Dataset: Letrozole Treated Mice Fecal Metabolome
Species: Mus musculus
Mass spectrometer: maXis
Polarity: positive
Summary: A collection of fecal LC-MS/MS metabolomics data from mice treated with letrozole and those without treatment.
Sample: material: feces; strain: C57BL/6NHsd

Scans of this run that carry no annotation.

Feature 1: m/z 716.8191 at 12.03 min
99.076 (17), 115.071 (16), 117.087 (71), 157.120 (26), 175.129 (46), 186.120 (14), 226.946 (20), 233.172 (71), 244.159 (19), 259.169 (15), 315.873 (14), 361.213 (17), 389.250 (18), 395.246 (14), 409.769 (16), 419.261 (40), 424.282 (18), 429.278 (15), 447.284 (21), 452.772 (25), 453.788 (23), 477.298 (24), 482.311 (26), 482.811 (17), 496.832 (17), 505.325 (18), 518.857 (18), 563.376 (17), 594.390 (16), 603.404 (18), 621.412 (21), 651.427 (23), 679.455 (30), 709.470 (47), 714.502 (19), 716.822 (100)

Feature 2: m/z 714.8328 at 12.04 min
99.076 (23), 115.071 (30), 117.086 (63), 157.118 (54), 175.128 (61), 176.133 (23), 186.118 (34), 233.171 (100), 234.177 (23), 244.162 (22), 255.156 (22), 263.186 (23), 267.173 (17), 273.183 (16), 291.217 (19), 331.212 (20), 349.257 (20), 361.223 (23), 389.251 (26), 395.250 (22), 419.256 (21), 438.284 (36), 447.295 (27), 453.293 (20), 477.308 (29), 496.325 (18), 505.332 (20), 535.346 (22), 540.339 (18), 563.374 (30), 593.389 (35), 621.415 (21), 651.425 (27), 679.456 (20), 709.464 (16), 710.474 (21)

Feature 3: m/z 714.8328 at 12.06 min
99.077 (13), 115.070 (19), 117.087 (52), 133.082 (15), 157.121 (24), 175.128 (100), 186.121 (16), 201.125 (23), 215.145 (27), 219.152 (17), 233.172 (52), 273.189 (16), 291.214 (38), 313.197 (18), 331.246 (15), 361.222 (30), 380.245 (22), 409.264 (19), 419.261 (18), 424.273 (14), 425.307 (14), 433.273 (16), 447.289 (29), 453.291 (16), 477.302 (26), 505.330 (32), 506.337 (16), 511.332 (13), 535.343 (35), 563.374 (31), 593.384 (13), 621.415 (39), 651.426 (19), 665.444 (18), 679.457 (15), 709.474 (13)

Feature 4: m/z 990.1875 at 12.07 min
97.061 (10), 117.084 (22), 153.086 (8), 157.116 (16), 175.129 (22), 186.120 (9), 206.136 (18), 226.950 (9), 233.174 (11), 244.161 (23), 273.183 (18), 291.217 (25), 301.183 (8), 320.253 (11), 331.226 (11), 465.342 (8), 534.850 (8), 563.380 (14), 621.412 (9), 679.458 (13), 736.491 (9), 737.517 (14), 738.520 (7), 795.539 (12), 796.558 (11), 851.569 (7), 901.178 (8), 911.640 (8), 967.675 (9), 970.665 (7), 978.684 (8), 987.208 (68), 987.704 (63), 988.206 (63), 988.664 (8), 990.185 (100)

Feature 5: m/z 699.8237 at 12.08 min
87.038 (14), 99.074 (14), 115.076 (26), 117.086 (100), 133.081 (26), 157.117 (65), 175.131 (82), 177.109 (16), 208.138 (16), 226.949 (45), 233.173 (87), 244.165 (31), 291.214 (47), 302.200 (24), 317.197 (16), 337.106 (17), 351.215 (14), 362.923 (32), 373.729 (18), 375.230 (20), 389.249 (43), 402.264 (19), 430.923 (21), 438.789 (16), 448.299 (26), 467.311 (17), 491.317 (31), 519.843 (16), 562.358 (15), 563.390 (14), 607.401 (19), 621.407 (38), 665.452 (24), 679.456 (35), 696.723 (16), 697.482 (19)

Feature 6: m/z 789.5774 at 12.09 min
115.069 (29), 117.087 (96), 133.080 (14), 157.120 (44), 166.123 (14), 175.128 (44), 176.135 (18), 206.135 (14), 215.167 (15), 233.172 (100), 234.178 (14), 247.156 (13), 272.841 (15), 273.209 (19), 289.196 (14), 291.212 (25), 297.190 (24), 349.192 (16), 365.252 (19), 376.239 (16), 445.230 (39), 445.281 (14), 460.311 (14), 505.356 (18), 511.336 (14), 563.374 (17), 635.413 (14), 637.414 (19), 639.951 (17), 676.495 (15), 753.508 (28), 764.523 (15), 764.867 (31), 765.198 (14), 769.489 (13), 787.682 (16)

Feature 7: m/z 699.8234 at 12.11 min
99.076 (43), 101.094 (17), 115.072 (36), 117.086 (68), 157.122 (43), 175.130 (100), 226.946 (51), 233.174 (77), 244.163 (18), 266.180 (20), 273.180 (22), 291.211 (49), 309.224 (19), 337.106 (25), 362.924 (28), 373.234 (36), 375.235 (57), 387.235 (18), 389.249 (17), 402.763 (17), 424.768 (28), 430.914 (19), 433.269 (34), 439.281 (25), 447.293 (46), 467.313 (18), 491.322 (22), 496.833 (19), 505.329 (48), 563.375 (32), 607.403 (30), 608.404 (27), 621.417 (25), 665.448 (24), 679.455 (27), 680.460 (22)

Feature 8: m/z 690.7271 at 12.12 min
117.086 (58), 137.102 (26), 157.117 (32), 175.130 (100), 195.121 (24), 226.948 (46), 233.171 (58), 273.827 (26), 289.208 (23), 294.703 (24), 313.273 (27), 328.214 (23), 337.104 (25), 349.252 (48), 353.203 (27), 365.131 (42), 373.250 (23), 384.252 (22), 387.242 (33), 402.257 (33), 420.884 (53), 426.282 (28), 438.284 (22), 476.295 (30), 495.282 (28), 510.828 (24), 521.316 (27), 564.377 (32), 637.417 (22), 664.437 (24), 667.779 (44), 668.105 (27), 668.468 (24), 686.788 (30), 687.146 (35), 687.791 (22)

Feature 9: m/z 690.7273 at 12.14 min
87.041 (25), 108.085 (27), 115.072 (49), 117.089 (74), 157.120 (77), 166.121 (36), 175.132 (100), 186.122 (55), 209.125 (26), 216.920 (47), 226.949 (50), 233.169 (84), 234.842 (27), 264.157 (29), 275.264 (29), 291.210 (29), 313.274 (56), 333.192 (33), 352.888 (36), 355.235 (31), 374.216 (40), 396.243 (27), 419.262 (26), 420.882 (42), 430.911 (30), 469.290 (26), 469.315 (26), 473.961 (30), 555.862 (32), 639.390 (27), 647.829 (29), 667.452 (67), 671.431 (27), 687.126 (40), 687.462 (37), 687.787 (31)

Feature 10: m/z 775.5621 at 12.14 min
115.072 (43), 117.088 (100), 157.118 (71), 158.126 (18), 159.135 (23), 173.115 (15), 175.130 (87), 176.133 (14), 177.112 (15), 179.113 (17), 215.154 (14), 226.949 (35), 233.172 (70), 244.168 (16), 266.179 (13), 273.181 (17), 291.211 (19), 349.261 (16), 353.250 (16), 365.252 (14), 376.242 (12), 395.266 (13), 407.295 (13), 458.334 (17), 491.321 (17), 501.378 (13), 505.332 (25), 509.377 (14), 551.401 (13), 621.422 (25), 667.422 (17), 706.955 (14), 720.514 (23), 723.488 (26), 739.495 (13), 768.524 (14)

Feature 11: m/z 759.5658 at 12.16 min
99.076 (16), 115.072 (28), 117.087 (68), 118.090 (17), 157.117 (76), 158.122 (17), 175.130 (78), 186.122 (15), 215.142 (24), 231.157 (18), 233.173 (100), 234.176 (18), 244.160 (31), 251.184 (15), 273.179 (18), 291.213 (47), 302.205 (21), 302.707 (14), 309.228 (14), 349.259 (18), 371.241 (16), 409.764 (13), 438.282 (34), 445.231 (40), 446.231 (15), 447.295 (39), 448.304 (13), 496.327 (13), 503.320 (15), 505.332 (58), 545.365 (14), 563.381 (29), 621.417 (28), 679.456 (34), 691.546 (32), 737.494 (26)

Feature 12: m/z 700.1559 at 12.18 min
99.073 (26), 115.074 (35), 117.086 (100), 157.117 (67), 159.133 (24), 175.131 (86), 179.121 (25), 186.122 (30), 226.945 (46), 233.174 (72), 237.154 (33), 291.214 (53), 295.193 (24), 302.204 (32), 337.106 (25), 362.924 (33), 375.232 (26), 380.744 (22), 389.245 (27), 409.264 (24), 430.916 (51), 431.274 (22), 433.269 (38), 438.282 (32), 460.302 (24), 467.312 (36), 491.321 (41), 496.326 (37), 505.330 (54), 525.357 (25), 547.332 (23), 563.376 (40), 621.424 (41), 665.445 (37), 677.438 (22), 679.456 (64)

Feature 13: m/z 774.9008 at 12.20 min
89.054 (21), 99.077 (21), 101.093 (18), 115.070 (39), 117.088 (100), 131.067 (22), 133.083 (24), 137.102 (15), 157.118 (77), 159.137 (19), 166.122 (15), 175.130 (85), 176.131 (25), 177.113 (20), 186.121 (27), 187.111 (16), 197.115 (18), 205.140 (15), 215.159 (18), 226.950 (40), 233.172 (56), 239.145 (14), 291.217 (40), 349.253 (14), 389.257 (15), 395.254 (20), 445.280 (15), 447.290 (17), 469.344 (15), 491.328 (33), 493.298 (21), 505.334 (22), 507.305 (16), 607.423 (16), 723.490 (17), 737.506 (18)

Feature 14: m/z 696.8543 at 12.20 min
99.077 (22), 115.070 (34), 117.086 (72), 118.092 (16), 133.085 (17), 137.102 (24), 157.116 (40), 175.128 (80), 179.116 (25), 206.139 (21), 215.142 (29), 226.951 (35), 233.172 (100), 234.172 (21), 244.164 (20), 313.191 (17), 331.204 (18), 353.244 (22), 367.261 (18), 375.240 (21), 424.267 (17), 431.269 (22), 433.272 (27), 438.285 (26), 447.291 (41), 491.324 (25), 496.329 (17), 505.331 (35), 549.352 (18), 561.361 (21), 563.377 (37), 607.406 (28), 621.417 (22), 665.444 (17), 679.458 (42), 680.464 (16)

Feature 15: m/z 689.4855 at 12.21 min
87.039 (18), 99.079 (12), 117.086 (45), 133.082 (20), 157.117 (16), 175.130 (28), 177.110 (30), 197.112 (20), 205.135 (16), 215.151 (16), 216.917 (17), 226.949 (36), 233.177 (30), 234.171 (16), 244.164 (20), 291.219 (14), 313.269 (17), 314.271 (18), 339.284 (12), 350.270 (15), 380.240 (18), 407.294 (15), 420.891 (16), 429.283 (11), 447.288 (13), 497.295 (12), 505.332 (12), 563.382 (12), 626.441 (12), 663.463 (13), 667.780 (31), 679.460 (19), 686.802 (94), 687.138 (100), 687.476 (68), 687.811 (32)

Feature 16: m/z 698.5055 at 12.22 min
99.075 (21), 115.070 (31), 117.087 (100), 157.120 (54), 175.129 (68), 177.111 (16), 179.114 (19), 186.124 (49), 208.133 (16), 215.143 (23), 226.950 (27), 233.175 (58), 234.175 (13), 291.213 (38), 362.922 (14), 375.237 (24), 389.247 (23), 431.276 (14), 431.784 (15), 433.277 (50), 438.288 (26), 447.294 (40), 448.297 (16), 460.298 (15), 489.323 (14), 491.316 (28), 505.330 (19), 506.337 (14), 547.363 (15), 549.359 (27), 563.373 (29), 607.394 (29), 621.415 (21), 665.448 (34), 679.462 (35), 680.464 (18)

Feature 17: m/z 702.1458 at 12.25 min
99.076 (24), 115.071 (32), 117.086 (31), 157.118 (30), 159.131 (20), 175.130 (29), 177.105 (17), 208.134 (26), 215.145 (18), 226.948 (43), 233.170 (54), 291.210 (22), 362.927 (28), 365.140 (26), 375.233 (27), 389.248 (18), 409.261 (24), 430.913 (24), 433.278 (18), 438.290 (19), 447.293 (26), 467.305 (20), 467.805 (21), 489.319 (33), 491.324 (22), 505.331 (23), 506.332 (19), 525.350 (17), 549.354 (31), 554.362 (20), 563.385 (20), 621.421 (34), 622.420 (22), 679.467 (42), 680.473 (18), 702.142 (100)

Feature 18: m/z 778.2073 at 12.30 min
99.075 (49), 115.073 (29), 117.085 (78), 133.082 (22), 157.119 (100), 158.085 (19), 159.135 (27), 175.130 (91), 176.136 (21), 177.110 (34), 186.117 (24), 197.111 (22), 206.134 (25), 226.948 (21), 233.176 (77), 234.175 (44), 244.166 (21), 258.160 (18), 273.186 (25), 291.215 (37), 331.240 (20), 342.214 (17), 413.269 (18), 448.292 (18), 467.298 (20), 563.375 (27), 604.414 (23), 607.405 (25), 609.378 (20), 621.410 (34), 679.459 (22), 723.496 (18), 726.472 (27), 737.500 (17), 753.500 (22), 778.205 (25)

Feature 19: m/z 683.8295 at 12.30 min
99.076 (15), 115.071 (13), 117.087 (28), 157.117 (22), 175.130 (37), 186.121 (27), 206.137 (19), 215.143 (18), 233.172 (42), 234.176 (11), 244.163 (18), 273.184 (15), 291.215 (21), 302.711 (12), 337.101 (36), 338.107 (40), 339.109 (14), 349.254 (10), 365.134 (76), 366.135 (100), 367.137 (20), 368.139 (10), 389.249 (29), 409.261 (15), 438.282 (15), 438.787 (11), 447.293 (46), 467.308 (17), 505.331 (36), 506.342 (14), 563.371 (25), 621.417 (28), 622.424 (19), 679.451 (32), 680.458 (11), 682.186 (13)

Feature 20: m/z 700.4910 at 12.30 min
115.073 (52), 117.088 (75), 157.121 (80), 175.130 (100), 185.112 (29), 186.120 (85), 197.113 (43), 215.143 (51), 226.951 (78), 233.169 (88), 247.828 (27), 273.189 (43), 291.214 (59), 331.207 (32), 362.927 (28), 375.238 (39), 380.241 (38), 381.256 (26), 389.249 (64), 409.265 (53), 433.274 (96), 438.278 (39), 438.782 (41), 447.286 (99), 460.296 (64), 489.326 (36), 491.322 (46), 496.331 (29), 505.333 (63), 547.355 (42), 549.360 (26), 563.371 (40), 621.406 (37), 634.424 (34), 665.440 (57), 679.460 (62)

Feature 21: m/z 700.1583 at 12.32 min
99.075 (41), 115.072 (48), 117.087 (86), 157.120 (52), 175.130 (80), 186.120 (37), 206.137 (20), 208.134 (25), 215.145 (29), 226.948 (36), 233.173 (100), 237.157 (36), 266.176 (27), 277.199 (21), 291.220 (28), 362.929 (24), 375.235 (25), 380.250 (21), 389.250 (33), 409.261 (45), 431.785 (19), 433.270 (36), 447.287 (59), 460.299 (35), 489.312 (33), 491.322 (40), 496.327 (21), 505.332 (51), 549.361 (29), 563.378 (44), 607.398 (27), 621.417 (40), 622.430 (19), 665.438 (36), 666.458 (19), 679.463 (48)

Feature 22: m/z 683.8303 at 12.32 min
99.078 (14), 115.071 (21), 117.089 (39), 157.119 (16), 159.135 (18), 175.130 (40), 186.121 (43), 197.111 (18), 215.140 (21), 233.170 (52), 273.185 (20), 291.216 (29), 302.204 (17), 313.195 (11), 331.220 (17), 337.103 (35), 338.107 (42), 339.115 (15), 365.133 (65), 366.138 (100), 367.138 (43), 371.239 (13), 380.242 (14), 389.253 (31), 409.266 (13), 438.292 (14), 447.291 (27), 467.305 (13), 487.327 (11), 496.333 (15), 505.332 (46), 563.376 (44), 621.422 (31), 622.425 (13), 679.460 (38), 680.465 (17)

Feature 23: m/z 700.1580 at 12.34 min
99.077 (32), 115.071 (48), 117.086 (100), 157.115 (25), 175.130 (89), 177.114 (35), 186.122 (57), 197.111 (30), 215.142 (58), 226.950 (34), 233.172 (78), 235.155 (23), 237.159 (23), 244.163 (61), 277.201 (33), 291.212 (47), 313.196 (24), 362.924 (44), 364.236 (30), 375.234 (57), 389.249 (49), 409.261 (28), 433.276 (36), 447.295 (57), 467.308 (29), 489.308 (26), 491.318 (32), 505.332 (41), 506.346 (27), 549.361 (58), 563.375 (33), 564.374 (23), 607.400 (31), 621.417 (30), 665.453 (37), 679.460 (66)

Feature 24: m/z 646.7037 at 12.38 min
108.081 (5), 115.070 (7), 117.088 (10), 157.117 (6), 175.130 (12), 233.174 (11), 337.102 (100), 465.262 (4), 563.368 (5), 609.381 (4)

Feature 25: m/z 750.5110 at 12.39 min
87.039 (14), 99.082 (22), 115.086 (19), 117.089 (76), 157.117 (28), 175.129 (100), 176.131 (19), 186.120 (21), 215.144 (21), 228.815 (19), 233.176 (39), 249.172 (14), 257.826 (13), 291.221 (17), 349.257 (18), 365.129 (18), 375.231 (15), 380.750 (23), 410.227 (19), 446.783 (29), 447.295 (18), 460.297 (15), 511.830 (14), 540.343 (14), 563.381 (22), 564.383 (19), 579.371 (16), 621.420 (19), 637.418 (15), 641.432 (14), 679.452 (21), 681.447 (13), 695.461 (16), 709.471 (14), 748.522 (24), 750.510 (73)

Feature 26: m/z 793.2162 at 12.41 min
99.081 (13), 101.090 (17), 115.069 (35), 117.085 (54), 157.120 (69), 166.127 (18), 175.131 (100), 215.163 (16), 233.173 (59), 273.185 (16), 284.189 (14), 291.222 (28), 309.223 (15), 350.263 (16), 367.220 (13), 380.235 (14), 389.251 (14), 421.238 (17), 435.256 (15), 447.296 (20), 483.303 (19), 493.318 (14), 505.332 (21), 506.335 (17), 516.851 (13), 537.323 (34), 545.363 (17), 563.374 (25), 568.399 (15), 595.374 (22), 621.429 (16), 679.452 (13), 680.469 (16), 711.456 (26), 737.496 (13), 769.493 (22)

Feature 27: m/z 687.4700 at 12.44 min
115.070 (17), 117.087 (49), 157.117 (24), 175.131 (43), 186.120 (26), 215.142 (22), 233.170 (52), 244.162 (19), 267.179 (12), 273.183 (13), 291.215 (20), 302.206 (19), 331.213 (13), 351.226 (13), 380.244 (21), 380.745 (23), 389.252 (63), 390.251 (12), 409.268 (33), 409.771 (12), 438.285 (33), 438.793 (22), 447.292 (41), 467.303 (22), 467.809 (24), 496.325 (27), 505.334 (36), 506.322 (15), 525.344 (24), 525.850 (15), 563.373 (42), 564.371 (13), 621.414 (49), 679.461 (63), 680.473 (22), 687.464 (100)

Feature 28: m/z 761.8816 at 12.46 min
99.078 (19), 108.083 (15), 115.072 (39), 117.087 (96), 157.118 (50), 175.131 (98), 176.130 (16), 186.119 (20), 187.108 (14), 215.158 (17), 233.172 (100), 234.174 (22), 244.160 (19), 273.188 (21), 291.215 (36), 349.260 (15), 389.247 (14), 391.229 (15), 409.265 (35), 439.277 (16), 445.237 (22), 447.290 (34), 448.302 (20), 475.303 (15), 496.329 (17), 497.326 (14), 505.331 (18), 526.332 (21), 555.361 (17), 563.380 (23), 621.415 (41), 622.426 (16), 623.399 (24), 679.450 (27), 680.466 (20), 737.507 (23)

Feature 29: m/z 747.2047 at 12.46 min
108.080 (24), 115.072 (49), 117.086 (100), 133.082 (32), 157.120 (50), 175.131 (81), 185.114 (16), 215.143 (17), 226.950 (51), 233.172 (82), 244.164 (23), 249.171 (30), 267.177 (17), 273.179 (19), 291.217 (25), 331.200 (20), 349.257 (38), 367.259 (17), 371.230 (28), 388.252 (18), 389.240 (18), 405.245 (22), 406.248 (19), 430.912 (19), 447.294 (35), 463.286 (22), 475.303 (32), 477.307 (17), 482.313 (19), 503.315 (19), 504.319 (16), 505.342 (19), 563.381 (20), 579.366 (31), 621.411 (21), 666.458 (18)

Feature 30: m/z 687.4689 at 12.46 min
115.071 (13), 117.087 (28), 157.122 (17), 175.129 (50), 186.122 (45), 197.109 (15), 215.144 (37), 233.171 (67), 244.162 (24), 273.182 (15), 291.214 (24), 351.224 (24), 371.242 (13), 380.246 (41), 389.249 (48), 409.263 (25), 409.763 (26), 438.285 (57), 438.791 (21), 447.290 (76), 448.298 (27), 467.302 (41), 496.330 (23), 496.828 (18), 503.313 (18), 505.331 (69), 506.342 (14), 525.851 (18), 554.365 (23), 563.379 (30), 564.390 (21), 621.421 (62), 622.416 (18), 679.453 (43), 680.464 (35), 687.472 (100)

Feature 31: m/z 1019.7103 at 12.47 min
117.085 (35), 157.120 (32), 175.129 (52), 215.143 (24), 226.952 (11), 233.170 (25), 234.170 (20), 234.981 (11), 255.155 (13), 273.186 (25), 293.199 (20), 302.212 (18), 302.717 (12), 311.216 (14), 331.220 (24), 360.242 (16), 389.250 (15), 407.304 (13), 447.299 (23), 505.327 (20), 563.400 (17), 619.408 (12), 621.423 (16), 622.429 (14), 737.502 (15), 777.545 (14), 795.542 (16), 853.587 (13), 1008.219 (11), 1016.232 (55), 1016.724 (100), 1017.229 (71), 1017.690 (14), 1017.745 (26), 1017.808 (11), 1019.713 (48)

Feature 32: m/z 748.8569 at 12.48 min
115.072 (34), 117.087 (75), 133.078 (27), 157.120 (38), 158.122 (18), 166.124 (16), 175.130 (100), 191.121 (15), 197.112 (23), 209.138 (18), 215.152 (33), 231.156 (14), 233.171 (79), 291.214 (39), 292.216 (14), 309.235 (14), 389.243 (15), 405.245 (15), 417.262 (15), 419.261 (14), 429.274 (17), 438.287 (14), 438.786 (14), 447.290 (25), 463.290 (25), 493.834 (25), 504.323 (14), 505.360 (14), 521.329 (18), 563.380 (21), 580.378 (16), 607.405 (22), 679.459 (24), 695.453 (20), 737.506 (28), 738.506 (16)

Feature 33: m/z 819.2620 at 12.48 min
99.075 (28), 115.071 (46), 117.085 (23), 157.118 (52), 166.086 (13), 175.130 (100), 186.120 (20), 205.140 (14), 215.167 (20), 219.116 (12), 226.954 (17), 233.170 (59), 270.704 (21), 273.192 (28), 279.200 (14), 291.216 (15), 305.873 (13), 342.219 (13), 380.955 (13), 389.250 (21), 407.292 (14), 420.889 (12), 447.298 (25), 500.372 (13), 505.852 (13), 564.379 (20), 622.437 (16), 674.516 (15), 679.458 (15), 682.798 (16), 737.502 (15), 747.539 (13), 765.196 (15), 795.536 (13), 815.707 (51), 816.706 (32)

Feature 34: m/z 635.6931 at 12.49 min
115.070 (11), 133.078 (11), 145.074 (9), 158.961 (12), 173.095 (17), 175.129 (16), 226.951 (100), 233.175 (17), 263.163 (12), 276.142 (11), 291.213 (11), 294.938 (13), 339.884 (11), 362.925 (24), 365.136 (40), 367.897 (13), 389.250 (10), 392.246 (12), 421.286 (10), 429.290 (11), 430.911 (23), 439.270 (9), 440.272 (9), 453.267 (9), 485.322 (9), 496.319 (10), 505.327 (10), 506.344 (10), 522.002 (9), 525.350 (10), 552.336 (9), 577.386 (9), 579.376 (22), 584.398 (9), 632.583 (9), 633.660 (10)

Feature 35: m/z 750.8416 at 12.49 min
99.075 (17), 115.070 (27), 117.086 (15), 133.086 (26), 157.122 (21), 173.112 (15), 175.131 (55), 197.113 (22), 206.139 (14), 215.159 (19), 226.948 (20), 233.170 (22), 234.177 (19), 255.157 (23), 273.182 (22), 291.212 (15), 302.206 (12), 388.240 (23), 389.247 (22), 438.286 (21), 446.285 (18), 447.294 (15), 489.332 (12), 505.340 (14), 521.326 (15), 525.839 (16), 545.359 (14), 563.378 (12), 591.379 (15), 621.420 (12), 665.433 (17), 679.469 (15), 695.462 (19), 723.484 (12), 737.513 (12), 750.846 (100)

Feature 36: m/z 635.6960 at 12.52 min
82.946 (10), 117.089 (21), 157.118 (15), 158.959 (14), 175.130 (24), 191.127 (10), 226.950 (100), 233.168 (17), 256.159 (10), 260.158 (11), 267.172 (21), 293.173 (9), 294.935 (16), 295.932 (10), 330.217 (9), 343.692 (9), 362.922 (14), 363.925 (10), 365.130 (27), 369.211 (10), 389.253 (11), 395.763 (12), 425.258 (11), 430.908 (24), 432.271 (10), 447.284 (11), 460.287 (18), 460.801 (10), 462.442 (11), 467.312 (13), 496.323 (24), 541.431 (10), 548.867 (9), 554.365 (12), 563.381 (11), 607.400 (11)

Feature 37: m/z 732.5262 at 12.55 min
99.077 (49), 115.072 (27), 117.087 (77), 137.102 (21), 157.118 (64), 175.131 (100), 226.942 (32), 233.172 (88), 273.184 (28), 288.189 (18), 291.215 (61), 309.222 (22), 313.193 (26), 361.212 (23), 362.920 (36), 379.263 (20), 380.243 (28), 414.290 (21), 419.258 (19), 447.286 (35), 482.308 (27), 496.331 (18), 505.329 (41), 506.347 (21), 511.333 (23), 535.344 (19), 536.345 (21), 549.361 (24), 563.380 (20), 583.393 (20), 593.387 (23), 621.423 (24), 651.433 (19), 679.473 (22), 680.457 (26), 709.481 (35)

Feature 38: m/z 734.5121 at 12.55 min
101.089 (20), 115.071 (81), 117.087 (79), 157.118 (38), 175.130 (43), 215.142 (40), 226.947 (55), 230.145 (25), 233.172 (100), 234.174 (23), 244.166 (26), 257.833 (29), 258.163 (27), 273.181 (39), 291.215 (34), 349.259 (27), 362.927 (47), 366.228 (27), 389.247 (36), 409.265 (21), 419.255 (41), 430.921 (41), 447.298 (33), 453.800 (22), 460.300 (30), 467.303 (21), 482.305 (23), 505.336 (28), 525.340 (21), 563.376 (22), 583.393 (25), 593.384 (38), 621.413 (35), 651.422 (26), 679.453 (30), 709.465 (35)

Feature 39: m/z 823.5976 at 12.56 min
99.077 (16), 101.092 (24), 115.072 (30), 117.087 (74), 157.120 (56), 159.138 (13), 165.107 (13), 173.090 (12), 175.127 (100), 233.025 (13), 233.175 (48), 243.155 (16), 244.160 (25), 291.218 (20), 309.226 (13), 380.238 (14), 383.251 (16), 389.237 (20), 399.273 (14), 409.256 (15), 447.289 (20), 449.272 (17), 465.345 (17), 475.315 (13), 476.290 (15), 489.317 (16), 505.332 (14), 511.342 (12), 619.394 (15), 621.428 (16), 679.451 (21), 685.431 (16), 737.498 (34), 738.508 (12), 795.547 (13), 821.699 (13)

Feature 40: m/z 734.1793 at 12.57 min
117.086 (51), 147.099 (30), 157.118 (52), 175.129 (51), 176.131 (33), 177.113 (22), 186.118 (31), 197.114 (26), 215.160 (25), 226.948 (49), 233.170 (100), 263.186 (40), 273.188 (35), 291.214 (52), 352.894 (43), 361.222 (27), 365.133 (34), 371.237 (30), 380.235 (32), 389.252 (31), 395.237 (23), 419.258 (38), 424.271 (37), 430.908 (33), 447.290 (42), 467.312 (26), 477.301 (34), 482.306 (29), 496.326 (49), 505.338 (27), 511.332 (28), 563.364 (36), 593.384 (24), 621.420 (39), 651.412 (26), 709.472 (60)
